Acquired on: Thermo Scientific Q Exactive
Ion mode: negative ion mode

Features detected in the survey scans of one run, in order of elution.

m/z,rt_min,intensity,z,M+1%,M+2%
118.993,17.19,4.3e5,-,-,-
276.895,17.19,7.7e4,-,-,-
126.905,17.20,2.8e5,-,-,-
122.025,17.21,9.1e4,-,-,-
121.041,17.22,5.0e4,-,-,-
135.045,17.25,9.9e4,-,-,-
126.905,17.26,2.7e5,-,-,-
97.001,17.26,9.5e4,-,-,-
330.901,17.26,8.4e4,-,-,-
196.904,17.26,5.1e4,-,-,-
155.064,17.26,5.1e4,-,-,-
119.077,17.27,4.2e5,1,5,-
294.993,17.27,1.2e5,-,-,-
122.025,17.27,8.9e4,-,-,-
372.971,17.27,5.6e4,-,-,-
252.924,17.28,3.3e5,-,-,-
96.939,17.28,9.8e4,-,-,-
294.906,17.28,5.6e4,-,-,-
196.902,17.29,6.8e4,-,-,-
119.076,17.31,4.5e5,-,-,-
118.993,17.31,4.0e5,-,-,-
119.078,17.35,1.1e5,-,-,-
118.993,17.37,4.9e5,1,5,-
96.939,17.37,1.0e5,-,-,-
122.025,17.37,9.4e4,-,-,-
272.883,17.40,4.7e5,-,-,-
273.883,17.40,1.0e5,-,-,-
96.960,17.42,4.4e5,-,-,-
195.906,17.42,3.9e5,-,-,-
140.963,17.42,5.1e4,-,-,-
135.045,17.44,1.2e5,-,-,-
192.911,17.45,1.4e5,-,-,-
119.077,17.46,4.7e5,1,4,-
118.993,17.47,3.6e5,-,-,-
119.077,17.51,3.6e5,-,-,-
96.939,17.51,8.6e4,-,-,-
159.066,17.52,4.5e5,-,-,-
84.009,17.52,4.5e5,-,-,-
109.041,17.52,4.4e5,-,-,-
143.071,17.52,4.2e5,-,-,-
173.118,17.52,4.2e5,-,-,-
211.097,17.52,4.1e5,-,-,-
173.082,17.52,4.0e5,-,-,-
94.972,17.52,4.0e5,-,-,-
117.056,17.52,3.8e5,-,-,-
159.102,17.52,3.7e5,-,-,-
269.212,17.52,3.7e5,-,-,-
253.144,17.52,3.6e5,-,-,-
170.082,17.52,3.6e5,-,-,-
144.066,17.52,3.5e5,-,-,-
224.165,17.52,3.5e5,-,-,-
185.082,17.52,3.4e5,-,-,-
213.149,17.52,2.9e5,-,-,-
158.082,17.52,2.8e5,-,-,-
145.087,17.52,2.7e5,-,-,-
137.036,17.52,2.5e5,-,-,-
172.098,17.52,2.5e5,-,-,-
185.118,17.52,2.4e5,-,-,-
187.134,17.52,2.3e5,-,-,-
157.050,17.52,2.2e5,-,-,-
167.071,17.52,2.1e5,-,-,-
199.134,17.52,2.1e5,-,-,-
183.004,17.52,2.0e5,-,-,-
144.045,17.52,2.0e5,-,-,-
127.015,17.52,1.9e5,-,-,-
88.040,17.52,1.8e5,-,-,-
122.025,17.52,1.7e5,-,-,-
210.150,17.52,1.7e5,-,-,-
201.113,17.52,1.6e5,-,-,-
199.097,17.52,1.5e5,-,-,-
183.102,17.52,1.5e5,-,-,-
136.040,17.52,1.5e5,-,-,-
241.181,17.52,1.5e5,-,-,-
201.149,17.52,1.4e5,-,-,-
100.023,17.52,1.3e5,-,-,-
227.165,17.52,1.3e5,-,-,-
243.160,17.52,1.3e5,-,-,-
110.025,17.52,1.3e5,-,-,-
306.119,17.52,1.3e5,-,-,-
215.165,17.52,1.2e5,-,-,-
166.014,17.52,1.2e5,-,-,-
127.076,17.52,1.2e5,-,-,-
213.015,17.52,1.1e5,-,-,-
144.012,17.52,1.1e5,-,-,-
128.072,17.52,1.1e5,-,-,-
215.129,17.52,1.1e5,-,-,-
147.066,17.52,1.0e5,-,-,-
126.936,17.52,1.0e5,-,-,-
209.154,17.52,1.0e5,-,-,-
163.040,17.52,9.8e4,-,-,-
92.025,17.52,9.6e4,-,-,-
168.103,17.52,9.5e4,-,-,-
165.055,17.52,9.3e4,-,-,-
141.030,17.52,8.8e4,-,-,-
243.123,17.52,8.8e4,-,-,-
213.113,17.52,8.7e4,-,-,-
227.129,17.52,8.5e4,-,-,-
163.076,17.52,8.1e4,-,-,-
215.051,17.52,8.1e4,-,-,-
249.149,17.52,7.6e4,-,-,-
